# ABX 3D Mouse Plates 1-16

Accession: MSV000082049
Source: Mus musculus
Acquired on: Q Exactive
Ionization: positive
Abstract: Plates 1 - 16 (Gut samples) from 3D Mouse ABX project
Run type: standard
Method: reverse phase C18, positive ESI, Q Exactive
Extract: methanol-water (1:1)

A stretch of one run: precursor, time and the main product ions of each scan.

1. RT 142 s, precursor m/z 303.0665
303.0703 ... 100%
159.0653 ... 76%
146.0692 ... 10%
127.1372 ... 6%
72.8975 ... 6%
57.0341 ... 10%

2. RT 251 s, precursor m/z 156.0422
156.0424 ... 100%
150.9695 ... 5%
133.9748 ... 2%
132.9587 ... 5%
131.9743 ... 23%
130.0632 ... 10%
115.9645 ... 9%
114.9654 ... 1%
113.9638 ... 44%
112.0525 ... 2%
90.9480 ... 12%
81.8731 ... 1%
74.9381 ... 2%
74.0968 ... 20%
72.9375 ... 38%

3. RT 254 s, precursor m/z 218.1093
218.1093 ... 100%
203.1427 ... 2%
203.0856 ... 27%
111.0892 ... 1%

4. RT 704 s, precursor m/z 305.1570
305.1568 ... 100%
267.8759 ... 4%
90.9769 ... 22%
80.0500 ... 4%
56.9512 ... 3%

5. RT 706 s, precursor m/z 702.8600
430.9139 ... 1%
362.9267 ... 12%
294.9392 ... 4%
227.9554 ... 1%
226.9519 ... 100%
158.9643 ... 62%
90.9767 ... 57%

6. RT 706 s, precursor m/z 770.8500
430.9142 ... 4%
362.9267 ... 14%
294.9387 ... 3%
227.9552 ... 3%
226.9519 ... 100%
158.9643 ... 60%
90.9767 ... 51%

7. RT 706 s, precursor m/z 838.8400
430.9147 ... 9%
362.9268 ... 17%
294.9381 ... 5%
227.9555 ... 2%
226.9519 ... 100%
158.9643 ... 60%
90.9768 ... 47%

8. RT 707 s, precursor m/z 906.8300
430.9142 ... 11%
362.9268 ... 14%
294.9391 ... 3%
227.9559 ... 2%
226.9518 ... 100%
158.9643 ... 52%
90.9767 ... 44%
